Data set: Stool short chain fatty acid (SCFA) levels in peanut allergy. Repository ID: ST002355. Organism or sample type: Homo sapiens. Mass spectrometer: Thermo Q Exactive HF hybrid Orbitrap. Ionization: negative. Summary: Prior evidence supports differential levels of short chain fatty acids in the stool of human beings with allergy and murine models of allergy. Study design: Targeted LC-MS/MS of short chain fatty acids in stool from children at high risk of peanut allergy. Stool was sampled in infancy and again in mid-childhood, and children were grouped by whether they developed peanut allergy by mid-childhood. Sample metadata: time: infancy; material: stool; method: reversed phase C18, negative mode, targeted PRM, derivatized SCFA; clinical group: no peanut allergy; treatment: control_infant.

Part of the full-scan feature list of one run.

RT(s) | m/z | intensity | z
356 | 304.918 | 8.2e3 | -
356 | 319.984 | 4.1e3 | -
356 | 180.813 | 4.1e3 | -
356 | 283.929 | 3.9e3 | -
356 | 341.906 | 5.8e3 | -
356 | 345.864 | 5.5e3 | -
356 | 267.046 | 4.1e3 | -
357 | 207.836 | 1.5e4 | -
357 | 411.894 | 6.3e3 | -
357 | 492.806 | 4.5e3 | -
357 | 283.954 | 4.0e3 | -
357 | 316.875 | 4.0e3 | -
357 | 207.918 | 5.0e3 | -
357 | 235.863 | 8.5e3 | -
357 | 174.915 | 6.1e3 | -
357 | 286.970 | 5.2e3 | -
358 | 231.871 | 3.8e3 | -
358 | 337.079 | 1.2e4 | -
358 | 225.062 | 3.9e3 | -
358 | 405.876 | 3.7e3 | -
358 | 341.089 | 1.7e4 | -
358 | 168.923 | 4.6e3 | -
358 | 339.100 | 3.8e3 | -
359 | 194.946 | 4.5e3 | -
359 | 416.242 | 4.5e3 | -
359 | 405.067 | 1.7e4 | -
359 | 391.087 | 1.2e4 | -
359 | 268.058 | 8.8e3 | -
359 | 387.095 | 5.9e3 | -
359 | 438.874 | 5.3e3 | -
359 | 296.052 | 4.8e3 | -
359 | 364.040 | 4.2e3 | -
359 | 201.113 | 4.1e3 | -
359 | 354.070 | 4.0e3 | -
359 | 193.926 | 3.7e3 | -
359 | 250.047 | 2.0e4 | -
359 | 200.997 | 1.7e4 | -
359 | 291.074 | 1.4e4 | -
359 | 200.129 | 3.9e3 | -
359 | 342.093 | 3.9e3 | -
359 | 154.014 | 3.7e3 | -
359 | 322.893 | 3.7e3 | -
359 | 192.890 | 4.4e3 | -
359 | 390.892 | 4.3e3 | -
359 | 354.896 | 4.3e3 | -
359 | 180.812 | 4.1e3 | -
359 | 356.888 | 3.9e3 | -
359 | 184.895 | 3.7e3 | -
360 | 323.100 | 5.7e3 | -
360 | 280.919 | 5.5e3 | -
360 | 226.900 | 4.1e3 | -
360 | 188.932 | 1.2e4 | -
360 | 437.849 | 6.3e3 | -
360 | 334.881 | 4.8e3 | -
360 | 395.961 | 4.3e3 | -
360 | 355.894 | 4.8e3 | -
360 | 402.899 | 4.3e3 | -
360 | 157.086 | 4.1e3 | -
360 | 433.837 | 3.8e3 | -
361 | 293.126 | 9.8e3 | -
361 | 407.119 | 6.0e3 | -
361 | 359.853 | 5.4e3 | -
361 | 256.921 | 3.8e3 | -
361 | 365.889 | 5.9e3 | -
361 | 283.065 | 4.6e3 | -
361 | 392.869 | 3.7e3 | -
361 | 283.954 | 4.0e3 | -
361 | 201.076 | 3.9e3 | -
361 | 235.861 | 9.7e3 | -
361 | 198.072 | 4.2e3 | -
361 | 246.164 | 3.9e3 | -
362 | 219.923 | 2.3e4 | -
362 | 396.108 | 2.3e4 | 1
362 | 285.927 | 4.2e3 | -
362 | 457.022 | 4.1e3 | -
362 | 215.868 | 1.7e4 | -
362 | 221.921 | 1.1e4 | -
362 | 361.129 | 1.0e4 | -
362 | 307.856 | 1.0e4 | -
362 | 157.872 | 8.6e3 | -
362 | 458.109 | 4.4e3 | -
362 | 297.939 | 4.3e3 | -
362 | 223.918 | 4.3e3 | -
362 | 162.982 | 4.1e3 | -
362 | 464.095 | 4.0e3 | -
362 | 264.909 | 4.0e3 | -
362 | 423.127 | 1.6e4 | -
362 | 496.106 | 1.1e4 | -
362 | 180.812 | 5.0e3 | -
362 | 210.949 | 4.2e3 | -
362 | 458.030 | 4.0e3 | -
362 | 190.904 | 3.8e3 | -
363 | 172.936 | 5.5e3 | -
363 | 316.887 | 4.5e3 | -
363 | 171.831 | 4.1e3 | -
363 | 157.871 | 9.1e3 | -
363 | 418.098 | 5.3e3 | -
363 | 390.902 | 5.7e3 | -
363 | 373.905 | 5.1e3 | -
363 | 402.899 | 4.2e3 | -
363 | 193.926 | 3.8e3 | -
363 | 304.918 | 7.0e3 | -
363 | 164.034 | 4.4e3 | -
364 | 319.888 | 4.8e3 | -
364 | 245.103 | 3.8e3 | -
364 | 235.990 | 9.9e3 | -
364 | 174.996 | 7.5e3 | -
364 | 254.906 | 4.9e3 | -
364 | 249.030 | 3.9e3 | -
364 | 440.077 | 9.4e3 | -
364 | 191.929 | 4.8e3 | -
364 | 303.932 | 4.3e3 | -
365 | 235.862 | 9.6e3 | -
365 | 257.103 | 3.9e3 | -
365 | 308.982 | 1.7e4 | -
365 | 342.948 | 4.6e3 | -
365 | 225.062 | 4.2e3 | -
366 | 267.887 | 5.3e3 | -
366 | 240.903 | 5.0e3 | -
366 | 363.876 | 4.0e3 | -
366 | 263.889 | 4.0e3 | -
366 | 375.844 | 4.8e3 | -
366 | 240.994 | 1.6e4 | -
366 | 318.875 | 5.4e3 | -
366 | 189.920 | 4.7e3 | -
366 | 198.966 | 4.4e3 | -
366 | 392.846 | 4.4e3 | -
366 | 239.053 | 4.3e3 | -
366 | 492.806 | 3.9e3 | -
366 | 217.865 | 1.1e4 | -
366 | 314.082 | 7.1e3 | -
366 | 226.900 | 4.7e3 | -
366 | 489.871 | 4.7e3 | -
366 | 155.931 | 4.4e3 | -
366 | 319.984 | 4.2e3 | -
366 | 283.929 | 4.2e3 | -
366 | 341.906 | 4.0e3 | -
366 | 321.912 | 3.7e3 | -
366 | 268.907 | 3.6e3 | -
367 | 157.872 | 9.2e3 | -
367 | 208.960 | 4.1e3 | -
367 | 266.078 | 1.6e4 | -
367 | 235.990 | 9.6e3 | -
367 | 174.996 | 6.7e3 | -
367 | 153.996 | 6.3e3 | -
367 | 301.941 | 4.8e3 | -
367 | 207.984 | 4.4e3 | -
367 | 395.961 | 4.3e3 | -
367 | 307.105 | 4.1e3 | -
367 | 249.030 | 3.6e3 | -
367 | 181.015 | 5.3e3 | -
367 | 287.913 | 4.2e3 | -
368 | 353.147 | 5.5e3 | -
368 | 311.169 | 4.2e3 | -
368 | 283.954 | 3.7e3 | -
368 | 263.150 | 8.1e3 | -
368 | 298.940 | 3.9e3 | -
368 | 377.844 | 5.2e3 | -
368 | 433.837 | 4.1e3 | -
368 | 162.982 | 3.9e3 | -
369 | 255.882 | 3.9e3 | -
369 | 309.856 | 9.0e3 | -
369 | 196.946 | 1.4e4 | -
369 | 387.115 | 3.9e3 | -
369 | 268.007 | 8.1e3 | -
369 | 180.923 | 5.9e3 | -
370 | 248.891 | 3.7e3 | -
370 | 181.917 | 4.4e3 | -
370 | 236.067 | 4.5e3 | -
370 | 259.014 | 4.2e3 | -
370 | 208.973 | 3.7e3 | -
371 | 187.941 | 8.1e3 | -
371 | 339.100 | 4.3e3 | -
371 | 212.020 | 4.1e3 | -
371 | 402.899 | 3.9e3 | -
371 | 218.934 | 3.7e3 | -
371 | 245.103 | 5.4e3 | -
371 | 276.922 | 5.1e3 | -
371 | 385.939 | 4.3e3 | -
371 | 231.871 | 3.7e3 | -
371 | 457.089 | 5.0e3 | -
372 | 389.101 | 7.4e3 | -
372 | 423.008 | 7.3e3 | -
372 | 406.092 | 4.1e3 | -
372 | 159.868 | 3.8e3 | -
372 | 435.107 | 7.7e3 | -
372 | 320.886 | 4.9e3 | -
372 | 186.887 | 4.7e3 | -
372 | 239.053 | 4.5e3 | -
372 | 344.110 | 4.2e3 | -
372 | 274.960 | 4.1e3 | -
372 | 246.164 | 4.0e3 | -
372 | 294.985 | 3.9e3 | -
372 | 379.922 | 3.9e3 | -
372 | 407.205 | 1.1e4 | -
372 | 241.102 | 1.0e4 | -
372 | 180.923 | 5.5e3 | -
373 | 257.819 | 3.6e3 | -
373 | 227.092 | 4.0e3 | -
373 | 352.076 | 6.0e3 | -
373 | 295.051 | 4.4e3 | -
374 | 238.083 | 1.4e4 | -
374 | 180.923 | 6.5e3 | -
374 | 181.016 | 6.0e3 | -
374 | 207.984 | 4.8e3 | -
374 | 261.134 | 5.8e3 | -
374 | 167.034 | 3.9e3 | -
374 | 235.990 | 1.0e4 | -
374 | 174.996 | 7.9e3 | -
374 | 390.902 | 4.0e3 | -
374 | 180.812 | 3.9e3 | -
374 | 164.046 | 3.7e3 | -
375 | 205.839 | 1.4e4 | -
375 | 209.833 | 4.9e3 | -
375 | 160.982 | 3.6e3 | -
375 | 371.061 | 2.2e4 | -
375 | 353.959 | 1.4e4 | -
375 | 321.912 | 4.1e3 | -
375 | 200.986 | 3.9e3 | -
375 | 173.081 | 2.0e4 | -
375 | 267.909 | 1.2e4 | -
375 | 154.932 | 5.2e3 | -
375 | 348.131 | 4.9e3 | -
375 | 356.888 | 4.7e3 | -
375 | 240.871 | 4.0e3 | -
375 | 298.943 | 3.8e3 | -
375 | 355.957 | 9.1e3 | -
375 | 280.058 | 4.3e3 | -
375 | 240.903 | 4.1e3 | -
375 | 176.883 | 4.1e3 | -
376 | 166.926 | 6.7e3 | -
377 | 243.956 | 3.7e3 | -
377 | 295.882 | 4.7e3 | -
377 | 239.129 | 3.9e3 | -
377 | 342.948 | 4.7e3 | -
377 | 249.030 | 4.0e3 | -
377 | 196.894 | 3.7e3 | -
378 | 390.892 | 4.1e3 | -
378 | 385.874 | 3.6e3 | -
378 | 430.928 | 5.4e3 | -
378 | 416.071 | 5.0e3 | -
378 | 298.105 | 4.8e3 | -
378 | 164.034 | 4.0e3 | -
378 | 199.043 | 4.0e3 | -
378 | 302.078 | 1.4e4 | -
378 | 180.812 | 3.9e3 | -
379 | 348.084 | 7.0e3 | -
379 | 291.110 | 5.5e3 | -
379 | 341.110 | 4.6e3 | -
379 | 267.046 | 4.2e3 | -
379 | 263.889 | 3.9e3 | -
379 | 392.108 | 1.4e4 | -
379 | 323.100 | 9.4e3 | -
379 | 180.923 | 6.7e3 | -
379 | 437.093 | 3.8e3 | -
380 | 267.848 | 5.5e3 | -
380 | 336.891 | 3.9e3 | -
380 | 246.164 | 3.6e3 | -
380 | 159.868 | 3.6e3 | -
380 | 248.890 | 4.0e3 | -
380 | 356.924 | 3.6e3 | -
380 | 235.861 | 9.6e3 | -
380 | 157.872 | 9.1e3 | -
380 | 174.914 | 7.6e3 | -
380 | 196.943 | 4.5e3 | -
380 | 377.858 | 3.8e3 | -
380 | 274.960 | 3.6e3 | -
380 | 200.129 | 4.2e3 | -
380 | 316.875 | 4.0e3 | -
381 | 312.084 | 1.1e4 | -
381 | 343.105 | 9.1e3 | -
381 | 192.890 | 4.5e3 | -
381 | 214.107 | 4.3e3 | -
381 | 255.882 | 4.0e3 | -
381 | 396.066 | 7.3e3 | -
382 | 350.061 | 5.8e3 | -
382 | 236.912 | 4.1e3 | -
382 | 389.892 | 4.0e3 | -
382 | 249.030 | 3.9e3 | -
382 | 250.047 | 6.3e3 | -
382 | 393.850 | 4.6e3 | -
382 | 231.871 | 4.2e3 | -
382 | 325.906 | 4.5e3 | -
383 | 337.116 | 7.1e3 | -
383 | 292.987 | 6.6e3 | -
383 | 365.889 | 5.5e3 | -
383 | 264.909 | 3.7e3 | -
383 | 198.966 | 4.3e3 | -
383 | 451.108 | 4.1e3 | -
384 | 226.900 | 3.9e3 | -
384 | 259.014 | 3.7e3 | -
384 | 257.819 | 3.6e3 | -
384 | 167.836 | 1.0e4 | -
384 | 169.833 | 9.2e3 | -
384 | 396.051 | 5.8e3 | -
384 | 220.036 | 5.1e3 | -
384 | 213.982 | 4.6e3 | -
384 | 336.891 | 3.9e3 | -
384 | 440.889 | 7.1e3 | -
384 | 244.154 | 4.7e3 | -
384 | 182.899 | 9.1e3 | -
384 | 266.078 | 5.7e3 | -
384 | 308.064 | 4.3e3 | -
384 | 157.086 | 4.2e3 | -
384 | 280.919 | 4.0e3 | -
384 | 196.943 | 3.6e3 | -
385 | 248.891 | 4.0e3 | -
385 | 208.973 | 3.9e3 | -
385 | 379.922 | 3.6e3 | -
385 | 199.921 | 1.6e4 | -
385 | 157.871 | 7.9e3 | -
385 | 211.097 | 6.7e3 | -
385 | 252.026 | 5.9e3 | -
386 | 161.045 | 3.6e3 | -
386 | 224.067 | 5.7e3 | -
386 | 191.931 | 5.0e3 | -
386 | 489.871 | 4.6e3 | -
386 | 174.926 | 3.8e3 | -
386 | 224.803 | 4.1e3 | -
386 | 334.881 | 3.8e3 | -
386 | 392.847 | 4.1e3 | -
386 | 283.929 | 3.6e3 | -
387 | 166.926 | 7.4e3 | -
387 | 395.961 | 4.3e3 | -
387 | 362.147 | 8.0e3 | -
387 | 171.831 | 3.8e3 | -
387 | 319.984 | 3.6e3 | -
387 | 226.997 | 1.5e4 | -
387 | 410.067 | 1.6e4 | -
387 | 293.885 | 1.2e4 | -
388 | 157.872 | 8.2e3 | -
388 | 208.960 | 5.3e3 | -
388 | 276.099 | 5.2e3 | -
388 | 207.976 | 4.0e3 | -
388 | 255.822 | 3.7e3 | -
388 | 292.058 | 6.5e3 | -
388 | 341.906 | 3.8e3 | -
388 | 168.923 | 4.0e3 | -
389 | 199.043 | 4.1e3 | -
389 | 285.080 | 1.2e4 | -
389 | 171.019 | 4.8e3 | -
389 | 173.118 | 3.6e3 | -
390 | 378.056 | 1.2e4 | -
390 | 196.943 | 4.9e3 | -
390 | 187.014 | 4.5e3 | -
390 | 255.882 | 4.2e3 | -
390 | 360.954 | 3.9e3 | -
390 | 155.931 | 3.9e3 | -
390 | 235.990 | 9.5e3 | -
390 | 181.016 | 5.5e3 | -
391 | 159.868 | 3.9e3 | -
391 | 218.934 | 3.6e3 | -
391 | 157.871 | 8.4e3 | -
391 | 174.996 | 7.3e3 | -
391 | 379.922 | 4.9e3 | -
391 | 180.930 | 5.3e3 | -
391 | 252.099 | 1.2e4 | -
391 | 176.922 | 6.9e3 | -
391 | 391.087 | 5.0e3 | -
391 | 249.030 | 4.5e3 | -
391 | 377.844 | 4.3e3 | -
391 | 322.893 | 4.2e3 | -
391 | 259.014 | 3.8e3 | -
391 | 162.982 | 3.7e3 | -
391 | 323.100 | 3.6e3 | -
392 | 315.864 | 4.0e3 | -
392 | 289.885 | 3.8e3 | -
392 | 294.985 | 4.0e3 | -
392 | 366.092 | 6.0e3 | -
392 | 298.887 | 4.5e3 | -
392 | 405.876 | 3.9e3 | -
392 | 241.913 | 3.6e3 | -
393 | 268.907 | 3.6e3 | -
393 | 207.976 | 3.9e3 | -
393 | 206.057 | 1.9e4 | -
393 | 323.909 | 5.9e3 | -
393 | 266.078 | 4.1e3 | -
393 | 249.919 | 3.9e3 | -
394 | 235.861 | 9.5e3 | -
394 | 248.891 | 3.7e3 | -
394 | 157.871 | 7.3e3 | -
394 | 336.041 | 5.4e3 | -
394 | 359.853 | 4.3e3 | -
395 | 179.034 | 6.5e3 | -
395 | 190.904 | 4.0e3 | -
395 | 365.889 | 7.0e3 | -
395 | 208.960 | 3.6e3 | -
395 | 163.039 | 5.3e3 | -
396 | 235.990 | 8.9e3 | -
396 | 174.996 | 6.9e3 | -
396 | 181.016 | 5.2e3 | -
396 | 219.931 | 3.8e3 | -
396 | 295.882 | 4.1e3 | -
397 | 195.066 | 8.3e3 | -
397 | 411.855 | 5.9e3 | -
397 | 210.949 | 4.7e3 | -
397 | 354.896 | 4.1e3 | -
397 | 306.071 | 6.9e3 | -
397 | 336.972 | 4.3e3 | -
397 | 364.878 | 4.2e3 | -
